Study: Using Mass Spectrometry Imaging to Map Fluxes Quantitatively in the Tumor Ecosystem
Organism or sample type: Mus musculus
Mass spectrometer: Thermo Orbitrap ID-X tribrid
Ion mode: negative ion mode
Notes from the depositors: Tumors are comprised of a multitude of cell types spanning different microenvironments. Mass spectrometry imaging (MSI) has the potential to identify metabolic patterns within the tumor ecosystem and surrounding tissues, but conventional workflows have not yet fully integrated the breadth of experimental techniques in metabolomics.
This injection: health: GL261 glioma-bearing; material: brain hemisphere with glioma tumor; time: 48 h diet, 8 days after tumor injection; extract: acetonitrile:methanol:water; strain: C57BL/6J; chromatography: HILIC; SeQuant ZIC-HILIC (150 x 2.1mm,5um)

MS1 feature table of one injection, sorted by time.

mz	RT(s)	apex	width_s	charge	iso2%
121.029	465	3.6e3	25	-	-
121.041	465	3.4e3	28	-	-
80.965	465	3.4e3	17	-	-
87.003	465	3.0e3	27	-	-
96.009	465	3.0e3	8	-	-
116.035	465	2.7e3	29	-	-
90.513	465	2.3e3	12	-	-
161.009	465	2.3e3	32	-	-
170.997	465	2.3e3	47	-	-
111.020	465	2.2e3	27	-	-
125.900	465	2.0e3	27	-	-
160.949	465	2.0e3	44	-	-
114.020	465	1.8e3	38	-	-
84.009	465	1.8e3	27	-	-
199.170	465	1.8e3	25	-	-
462.010	465	1.6e3	10	-	-
93.973	465	1.6e3	48	-	-
112.052	466	2.3e4	57	-	-
149.007	466	9.8e3	6	-	-
425.081	466	7.9e3	15	-	-
173.496	466	5.1e3	29	-	-
406.015	466	4.6e3	13	-	-
130.087	466	4.2e3	57	-	-
519.995	466	3.0e3	19	-	-
162.982	466	2.6e3	44	-	-
116.072	466	2.6e3	15	-	-
400.007	466	2.0e3	10	-	-
503.990	466	1.8e3	8	-	-
558.002	466	1.7e3	10	-	-
104.043	468	1.1e4	63	-	-
196.939	468	3.5e3	19	-	-
105.936	468	3.2e3	10	-	-
142.051	468	2.0e3	38	-	-
313.931	468	1.6e3	27	-	-
149.007	470	3.2e4	12	1	7
93.001	470	3.0e4	13	-	-
172.958	470	1.9e4	21	-	-
95.980	470	1.5e4	57	1	-
235.954	470	1.2e4	21	-	-
118.998	470	1.0e4	8	-	-
154.062	470	8.9e3	25	-	-
100.986	470	8.8e3	29	-	-
536.069	470	7.1e3	12	1	-
92.022	470	6.9e3	15	-	-
147.030	470	3.9e3	19	-	-
92.025	470	3.7e3	12	-	-
168.981	470	3.4e3	13	-	-
252.983	470	3.0e3	13	-	-
122.967	470	2.6e3	21	-	-
136.962	470	2.2e3	23	-	-
130.051	470	2.2e3	25	-	-
622.081	470	1.9e3	10	-	-
173.957	470	1.9e3	21	-	-
239.140	470	1.8e3	40	-	-
163.025	470	1.7e3	13	-	-
174.957	472	3.3e4	29	-	-
156.946	472	2.4e4	8	-	-
154.947	472	1.9e4	21	-	-
118.997	472	1.4e4	6	1	-
166.054	472	1.3e4	8	1	6
75.009	472	8.6e3	12	-	-
75.962	472	7.3e3	29	-	-
166.957	472	3.9e3	23	-	-
232.925	472	2.7e3	21	-	-
424.977	472	2.6e3	12	-	-
196.929	472	2.4e3	21	-	-
125.900	472	2.1e3	31	-	-
330.960	472	2.0e3	10	-	-
480.972	472	1.9e3	10	-	-
155.947	472	1.8e3	17	-	-
224.916	472	1.8e3	13	-	-
255.229	472	1.7e3	19	-	-
254.015	472	1.6e3	29	-	-
272.000	472	1.5e3	13	-	-
255.233	474	3.1e4	48	1	-
241.060	474	1.6e4	13	1	23
283.264	474	1.5e4	48	-	-
281.004	474	1.0e4	17	-	-
293.176	474	9.0e3	44	1	-
265.020	474	7.7e3	10	-	-
173.009	474	7.6e3	19	-	-
356.999	474	7.6e3	10	-	-
519.053	474	4.5e3	8	-	-
378.981	474	3.3e3	10	-	-
158.944	474	2.8e3	12	-	-
288.084	474	2.8e3	12	-	-
93.009	474	2.4e3	25	-	-
297.071	474	2.3e3	10	-	-
318.094	474	2.1e3	8	-	-
402.081	474	2.1e3	8	-	-
302.986	474	1.7e3	10	-	-
279.036	476	1.2e4	10	-	-
337.000	476	1.1e4	12	-	-
209.030	476	1.0e4	23	-	-
259.017	476	5.0e3	13	-	-
187.025	476	4.9e3	10	-	-
270.812	476	4.9e3	48	-	-
281.249	476	4.0e3	51	-	-
89.023	476	3.7e3	17	-	-
165.040	476	3.1e3	21	-	-
414.977	476	3.0e3	10	-	-
281.052	476	2.9e3	10	-	-
416.966	476	2.7e3	12	-	-
603.965	476	2.6e3	10	-	-
124.040	476	2.4e3	25	-	-
549.940	476	2.2e3	11	-	-
358.948	476	2.0e3	17	-	-
107.934	476	2.0e3	27	-	-
115.040	476	1.9e3	32	-	-
111.020	476	1.9e3	23	-	-
263.041	476	1.8e3	15	-	-
318.989	476	1.8e3	10	-	-
434.987	476	1.6e3	15	-	-
202.079	476	1.6e3	42	-	-
313.004	476	1.5e3	13	-	-
527.958	478	2.0e4	11	1	12
527.971	478	1.7e4	8	-	-
426.022	478	1.4e4	11	-	-
126.905	478	1.4e4	55	-	-
234.924	478	8.5e3	44	-	-
134.047	478	8.0e3	21	-	-
252.491	478	7.7e3	11	-	-
90.971	478	6.2e3	19	-	-
263.475	478	5.8e3	11	2	-
261.073	478	5.2e3	8	-	-
144.975	478	4.4e3	25	-	-
93.019	478	4.4e3	35	-	-
625.947	478	3.2e3	10	-	-
148.040	478	3.2e3	65	-	-
272.883	478	3.2e3	38	-	-
549.953	478	3.1e3	11	-	-
317.099	478	2.6e3	8	-	-
583.965	478	2.2e3	10	-	-
295.031	478	2.0e3	17	-	-
392.904	478	1.9e3	8	-	-
587.979	478	1.8e3	10	-	-
543.936	478	1.7e3	8	-	-
198.954	478	1.5e3	33	-	-
156.946	480	2.2e4	11	-	-
742.068	480	1.9e4	10	1	7
262.963	480	1.9e4	10	-	-
96.977	480	9.7e3	32	-	-
154.062	480	8.1e3	11	-	-
250.039	480	4.3e3	8	-	-
195.906	480	4.2e3	13	-	-
105.936	480	3.7e3	40	-	-
349.054	480	3.2e3	13	-	-
309.506	480	3.2e3	10	-	-
80.965	480	2.9e3	13	-	-
341.109	480	2.5e3	15	-	-
87.003	480	2.3e3	8	-	-
134.017	480	2.2e3	11	-	-
188.939	480	2.0e3	17	-	-
113.036	480	1.8e3	49	-	-
114.934	480	1.8e3	31	-	-
764.051	480	1.8e3	8	-	-
681.951	480	1.5e3	8	-	-
236.953	480	1.5e3	17	-	-
93.001	482	3.1e4	11	-	-
101.024	482	1.6e4	55	-	-
236.024	482	1.6e4	10	-	-
87.009	482	7.2e3	13	-	-
138.970	482	6.8e3	13	-	-
92.022	482	6.8e3	32	-	-
190.036	482	6.2e3	8	-	-
123.946	482	5.8e3	10	-	-
247.057	482	5.4e3	8	-	-
117.929	482	4.9e3	38	-	-
143.915	482	4.6e3	8	-	-
124.007	482	4.0e3	10	-	-
189.003	482	3.5e3	13	-	-
121.041	482	3.5e3	29	-	-
340.940	482	3.3e3	17	-	-
203.104	482	3.3e3	11	-	-
284.268	482	2.9e3	50	-	-
304.078	482	2.6e3	13	-	-
229.047	482	2.3e3	10	-	-
114.056	482	1.7e3	38	-	-
128.035	484	1.9e4	38	1	33
88.987	484	1.1e4	6	-	-
129.019	484	6.3e3	19	-	-
244.953	484	4.1e3	15	-	-
251.041	484	3.1e3	17	-	-
227.202	484	2.2e3	48	-	-
325.065	486	2.8e4	9	1	-
401.060	486	1.9e4	11	1	-
563.113	486	1.1e4	9	1	-
79.957	486	1.0e4	9	-	-
403.009	486	8.7e3	9	1	-
102.056	486	8.6e3	55	-	-
303.073	486	6.4e3	9	-	-
347.047	486	5.0e3	9	-	-
123.902	486	4.7e3	29	-	-
445.015	486	3.8e3	9	-	-
511.058	486	3.8e3	8	-	-
284.911	486	3.6e3	17	-	-
443.017	486	3.5e3	9	-	-
91.040	486	3.2e3	17	-	-
116.072	486	2.3e3	21	-	-
228.950	486	2.2e3	8	-	-
